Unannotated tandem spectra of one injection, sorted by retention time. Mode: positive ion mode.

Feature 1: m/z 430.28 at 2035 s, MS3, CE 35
182.034 1
183.081 3
185.052 1
198.320 1
210.361 2
211.117 2
216.113 5
226.034 2
228.106 38
229.138 22
246.192 49
277.999 2
295.170 55
313.198 87
314.257 2
315.278 4
325.366 3
326.225 2
331.216 6
333.221 24
343.178 43
384.196 14
385.351 3
394.254 5
395.282 3
412.234 100
413.202 22

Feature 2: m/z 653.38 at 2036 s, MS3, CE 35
215.958 2
224.199 5
227.946 4
229.109 1
246.157 5
295.192 7
313.127 10
326.231 1
331.251 1
333.278 2
343.308 3
394.403 1
408.247 1
412.270 8
413.248 3
430.267 100
518.354 4
536.416 16
537.340 2
554.312 5
619.205 1
635.423 9
636.418 6

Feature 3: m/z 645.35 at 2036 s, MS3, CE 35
199.015 3
216.086 3
217.032 2
226.888 3
244.227 3
267.995 3
285.227 6
286.312 4
295.739 2
314.337 3
315.226 2
331.146 57
332.168 31
399.485 5
410.227 2
426.334 3
427.321 17
428.309 11
429.346 3
437.256 2
444.300 58
445.293 100
476.984 3
480.418 2
512.321 4
514.262 7
530.492 2
531.968 5
558.290 3
592.567 5
601.241 2
602.642 2
609.245 15
610.560 2
627.345 69
628.483 9

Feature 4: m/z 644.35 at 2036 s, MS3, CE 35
199.101 2
216.038 4
244.033 2
268.095 1
285.150 4
314.103 7
331.146 62
426.259 11
427.210 8
429.252 1
444.328 100
512.258 5
530.299 3
600.111 1
608.346 3
609.234 2
626.378 11
627.443 8

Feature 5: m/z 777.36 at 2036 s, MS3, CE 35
251.180 2
413.164 3
415.188 4
435.171 2
439.375 6
445.365 4
464.703 8
472.630 2
482.289 18
483.294 3
500.210 13
501.336 3
506.413 2
529.301 4
547.178 5
548.314 6
558.286 3
565.361 2
576.305 4
593.654 4
597.358 3
603.489 26
627.493 13
645.362 4
663.565 4
673.184 4
683.461 2
690.360 4
723.445 8
724.680 6
729.459 4
732.079 3
741.332 55
742.372 16
759.346 100
760.353 52

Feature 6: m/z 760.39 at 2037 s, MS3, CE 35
288.278 3
396.009 3
417.311 8
429.927 7
454.268 2
464.318 4
475.303 2
482.214 5
489.291 4
507.241 7
513.457 4
530.282 13
542.138 2
548.025 5
551.543 6
579.223 9
584.472 2
593.397 3
597.378 13
600.296 3
601.162 7
604.311 4
610.991 3
628.261 9
629.227 34
629.855 2
645.475 7
647.305 4
655.264 6
714.415 19
715.394 3
724.365 32
730.394 2
732.431 25
742.462 100
743.641 5

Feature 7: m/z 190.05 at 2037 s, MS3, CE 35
69.985 2
118.984 25
120.036 5
130.149 2
131.011 7
144.054 3
145.093 3
148.099 4
155.065 4
157.065 4
162.171 7
172.038 100
173.103 8

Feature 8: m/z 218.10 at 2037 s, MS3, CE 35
120.074 1
129.990 7
143.095 4
148.995 2
157.012 1
172.102 100
190.195 3
200.074 3

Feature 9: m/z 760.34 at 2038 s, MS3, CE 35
229.937 3
280.311 2
300.363 2
301.337 2
464.253 3
482.032 2
488.986 1
490.619 3
520.009 3
548.065 4
552.054 2
564.278 2
579.334 3
583.305 5
584.530 2
597.250 4
601.484 3
611.089 6
619.328 2
628.159 4
629.188 21
645.389 2
647.313 3
655.390 5
680.727 1
688.241 2
697.619 2
707.418 2
714.426 11
715.647 12
716.602 3
724.258 2
725.488 8
732.368 10
742.354 100
743.385 12

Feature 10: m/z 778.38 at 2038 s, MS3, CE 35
366.094 2
418.212 3
471.731 3
482.100 1
500.295 4
501.607 6
548.240 13
559.581 5
560.312 3
565.521 7
577.564 6
580.448 2
594.197 3
603.161 12
604.132 14
604.735 8
612.163 2
615.243 2
628.306 7
628.916 7
630.348 7
645.427 7
646.400 16
691.330 7
724.331 6
730.621 2
732.423 3
742.314 31
743.373 25
760.260 100
761.420 45

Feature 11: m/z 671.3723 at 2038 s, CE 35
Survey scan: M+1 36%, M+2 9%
246.101 1
295.245 3
313.248 7
343.219 1
412.280 3
413.283 2
430.265 100
519.214 3
536.547 2
537.316 6
554.428 6
636.431 3
653.406 70
654.309 9

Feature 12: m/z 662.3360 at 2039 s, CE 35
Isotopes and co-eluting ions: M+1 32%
201.081 2
217.232 2
234.102 2
269.243 1
313.172 2
314.244 3
330.190 5
331.165 10
332.214 1
349.140 13
350.215 2
399.230 2
417.225 4
426.353 2
429.250 15
430.215 3
444.264 19
445.352 4
462.260 30
463.352 6
485.322 1
494.201 3
495.314 2
497.340 2
502.379 5
512.297 27
513.257 6
515.460 5
516.456 1
530.306 100
531.276 23
626.398 4
627.354 4
644.390 100
645.326 45
646.386 3

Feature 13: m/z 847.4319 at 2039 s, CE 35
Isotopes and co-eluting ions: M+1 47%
263.226 24
327.181 9
344.071 40
377.231 25
378.198 8
410.227 7
424.281 14
453.266 7
455.316 10
471.312 9
491.293 24
500.367 7
522.274 10
523.362 11
533.374 8
540.362 19
550.255 8
551.359 10
554.327 10
567.195 10
568.371 47
571.480 10
572.386 16
584.743 7
585.478 78
588.504 7
589.312 22
606.218 83
665.533 7
682.590 15
734.508 15
811.431 9
812.464 10
828.345 7
829.524 90
830.460 100

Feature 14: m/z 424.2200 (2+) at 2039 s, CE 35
129.008 5
242.163 19
243.055 9
263.142 76
324.657 15
327.596 10
333.223 23
341.748 18
344.141 10
377.314 25
378.274 5
386.193 5
392.908 14
398.187 8
401.381 39
405.268 7
406.441 26
407.253 22
414.737 6
415.635 58
416.400 9
471.334 20
472.319 5
491.274 5
551.408 5
568.237 53
569.315 7
585.350 100
586.422 12
589.301 7
606.333 69
607.437 5
665.440 6
702.369 5
734.393 46
735.489 7

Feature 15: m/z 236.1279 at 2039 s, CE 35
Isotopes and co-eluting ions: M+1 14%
190.061 100
218.185 2

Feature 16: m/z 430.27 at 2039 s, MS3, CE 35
180.886 1
183.156 6
184.803 3
211.074 2
216.084 5
225.891 2
228.084 41
229.102 20
246.164 53
260.152 1
295.140 65
313.166 100
314.463 2
315.223 2
316.085 1
331.271 6
333.211 26
343.195 39
384.177 7
385.308 3
394.229 8
395.157 2
412.264 99
413.322 15

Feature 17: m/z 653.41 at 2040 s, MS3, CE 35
216.182 1
224.180 4
228.204 3
229.105 5
246.098 2
295.219 7
313.086 6
315.302 1
333.313 3
343.259 4
412.326 13
413.237 2
430.246 100
518.428 7
536.391 14
537.397 1
554.379 5
635.506 8
636.429 6

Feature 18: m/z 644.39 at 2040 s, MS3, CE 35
199.036 2
201.209 2
216.123 4
227.081 3
243.838 1
250.078 2
268.248 2
269.118 3
285.289 3
311.206 1
312.964 1
331.200 79
383.058 2
408.643 2
426.308 18
427.211 10
444.335 100
494.168 1
495.119 1
512.320 3
530.417 3
600.453 1
608.232 2
626.389 16
627.483 3

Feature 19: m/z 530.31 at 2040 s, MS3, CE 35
173.143 6
201.061 15
217.124 34
241.233 3
245.988 2
269.145 8
279.126 2
284.114 5
296.187 1
297.913 2
302.032 4
313.278 2
314.189 6
330.255 100
342.284 3
352.422 2
381.108 4
397.225 1
399.282 10
411.229 4
415.257 7
417.108 23
429.136 7
443.220 4
466.414 3
467.266 3
467.956 1
469.133 1
477.181 1
485.339 2
486.340 2
494.191 18
495.408 3
502.481 10
512.200 100
512.823 4

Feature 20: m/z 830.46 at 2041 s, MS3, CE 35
263.284 10
327.115 12
343.363 11
372.508 8
389.440 18
407.195 37
455.510 16
486.373 14
488.231 13
499.331 11
522.239 13
533.312 25
537.236 13
543.141 18
550.306 21
551.279 68
553.755 17
554.487 13
568.353 96
572.278 67
588.046 11
605.764 8
637.472 16
664.565 13
665.467 24
682.611 13
698.714 10
717.485 37
733.736 9
767.224 9
784.556 11
786.523 27
795.576 18
811.656 40
812.518 100
813.464 10

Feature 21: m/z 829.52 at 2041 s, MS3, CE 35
270.160 9
401.434 17
404.918 7
407.314 9
420.362 7
471.493 8
473.363 8
483.090 11
491.323 6
505.045 13
522.441 36
523.332 7
533.227 34
550.333 13
551.312 7
554.668 6
567.405 35
568.416 20
572.087 23
572.688 6
588.378 26
597.324 8
637.381 7
647.351 25
663.882 6
664.554 19
667.197 10
680.491 10
682.597 8
716.495 14
744.535 17
777.332 13
785.428 7
795.084 8
811.665 98
812.490 100

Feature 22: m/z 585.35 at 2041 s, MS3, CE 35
185.044 2
242.024 13
280.917 2
309.293 4
326.064 2
339.337 4
344.210 31
357.257 6
394.197 4
403.373 5
412.108 3
422.215 5
437.260 4
438.095 10
440.326 16
455.226 17
457.228 3
460.403 4
466.372 2
471.130 13
472.207 12
477.281 3
483.254 7
488.052 3
500.236 23
505.543 3
506.173 6
522.327 32
523.300 3
533.343 11
540.348 18
541.777 4
550.328 15
551.285 11
567.650 35
568.332 100

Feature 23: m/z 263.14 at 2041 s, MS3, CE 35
166.194 41
217.298 100
245.327 44

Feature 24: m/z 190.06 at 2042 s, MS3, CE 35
69.918 1
90.909 1
117.026 1
118.928 25
120.056 3
130.333 1
131.098 4
143.090 1
144.035 3
145.113 4
147.042 1
148.151 3
154.950 3
157.097 4
162.130 11
172.131 100
173.049 7

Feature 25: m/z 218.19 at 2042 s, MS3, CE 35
99.640 1
118.017 8
119.792 2
128.879 3
130.203 10
172.103 100
173.035 10
190.151 2
200.948 1

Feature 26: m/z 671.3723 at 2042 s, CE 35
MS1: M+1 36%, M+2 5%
246.228 1
295.203 3
313.258 7
343.303 1
412.297 2
413.275 2
430.296 100
519.269 2
536.442 2
537.234 6
554.326 8
557.588 2
636.389 3
653.399 65
654.281 9
661.768 1

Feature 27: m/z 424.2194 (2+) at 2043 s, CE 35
129.057 5
242.147 18
243.203 5
263.139 75
264.211 7
324.567 11
327.611 7
333.264 37
341.815 24
344.100 10
359.296 13
360.271 5
377.236 45
392.936 26
398.126 13
401.477 57
406.580 33
407.265 42
408.024 6
415.291 20
415.979 45
471.342 33
472.428 8
568.348 61
569.357 12
585.357 100
586.329 17
589.357 6
606.245 70
607.317 14
665.358 11
666.453 5
700.443 6
702.228 5
734.401 48
735.542 11

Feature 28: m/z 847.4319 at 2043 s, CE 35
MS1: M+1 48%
263.174 24
327.233 8
344.171 34
357.285 10
359.237 7
377.231 13
424.231 12
438.147 7
454.480 10
455.333 16
457.278 8
471.349 12
474.182 12
483.082 8
491.300 36
500.302 9
523.263 7
533.305 8
540.366 13
550.305 9
551.235 8
567.646 15
568.439 36
571.106 13
572.241 19
585.313 87
588.345 7
589.288 22
606.345 74
682.344 12
734.431 21
811.615 16
812.504 19
828.504 7
829.495 85
830.455 100

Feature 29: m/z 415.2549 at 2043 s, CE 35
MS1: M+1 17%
171.110 4
199.100 15
217.169 27
225.956 1
254.016 4
280.200 4
284.157 1
296.244 1
298.197 100
314.186 11
316.234 3
353.366 2
369.284 6
371.043 2
379.355 3
397.363 19
406.124 4

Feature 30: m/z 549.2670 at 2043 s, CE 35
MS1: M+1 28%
242.163 1
253.226 2
313.173 9
331.178 100
460.346 9
530.365 2
531.339 9
538.302 1
540.053 3

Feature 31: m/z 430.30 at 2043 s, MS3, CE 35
182.089 2
183.077 6
185.055 1
211.059 1
216.101 6
228.126 49
229.172 32
246.146 62
278.090 2
295.126 66
297.197 2
313.116 97
313.938 2
315.169 6
316.290 3
325.121 4
326.182 6
331.250 6
333.145 26
343.229 52
384.297 11
385.218 4
394.264 8
395.245 3
412.243 100
413.296 22

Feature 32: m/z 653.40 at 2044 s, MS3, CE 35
196.054 1
215.907 1
224.056 3
228.184 3
229.023 2
246.148 6
295.036 5
313.129 9
331.248 1
343.171 3
390.195 1
408.115 3
412.159 9
413.309 1
430.260 100
518.285 3
536.462 12
537.272 1
554.471 6
619.561 1
635.546 8
636.357 4

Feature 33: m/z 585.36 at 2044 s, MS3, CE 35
242.058 6
314.166 4
325.771 3
339.132 7
344.213 23
357.322 9
358.214 3
368.363 3
420.365 4
421.996 2
429.512 3
436.326 5
440.389 4
453.467 7
455.375 22
457.088 11
466.467 7
471.309 15
472.330 6
477.178 4
483.428 12
494.262 2
500.349 13
505.052 3
506.539 12
522.270 37
523.204 7
524.582 4
533.390 15
540.351 19
540.957 2
550.256 29
551.251 17
557.168 3
567.468 40
568.459 100

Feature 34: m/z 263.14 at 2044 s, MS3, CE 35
166.090 100
245.207 14

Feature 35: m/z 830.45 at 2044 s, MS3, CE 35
230.191 10
342.742 9
343.558 10
375.341 7
396.173 7
407.254 29
438.359 9
454.387 10
457.089 20
522.127 8
522.941 7
528.069 10
533.278 10
535.553 7
540.488 20
551.365 15
554.278 21
563.597 8
567.434 22
568.389 100
571.405 8
572.330 32
588.429 7
589.148 12
619.886 13
621.467 9
630.492 9
648.483 11
665.357 12
717.271 17
786.355 17
795.575 7
811.728 53
812.511 44
813.123 7
813.728 8

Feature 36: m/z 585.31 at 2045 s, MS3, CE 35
239.111 2
242.158 11
322.325 3
326.263 3
340.127 2
344.219 15
357.363 31
358.339 3
394.230 2
403.519 4
409.294 2
426.543 4
440.295 9
455.088 27
457.358 4
465.261 1
466.161 4
471.657 10
472.437 11
478.523 2
481.109 3
483.032 4
500.240 10
505.034 2
506.377 5
512.416 3
522.400 22
523.328 5
532.982 9
533.674 5
540.375 17
541.825 2
549.897 10
551.184 14
567.424 13
568.392 100

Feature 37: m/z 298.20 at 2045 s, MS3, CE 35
153.000 11
199.072 2
224.191 28
234.208 45
236.119 9
252.205 5
254.197 28
280.153 100

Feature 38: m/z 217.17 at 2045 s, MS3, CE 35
72.024 100
117.965 15
170.990 44
199.062 51

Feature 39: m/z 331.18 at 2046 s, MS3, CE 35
155.037 7
158.980 15
177.078 5
216.119 1
234.053 5
242.163 16
260.244 2
295.186 3
313.267 100

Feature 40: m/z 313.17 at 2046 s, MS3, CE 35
129.929 4
130.953 2
141.157 6
154.884 5
158.999 100
172.101 3
216.013 7
237.956 1
295.200 4

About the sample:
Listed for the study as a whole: food metagenome, blank sample
Mass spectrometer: LTQ-FT (Thermo Fisher Scientific)
Sample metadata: organism: food metagenome; food: Natto
Project: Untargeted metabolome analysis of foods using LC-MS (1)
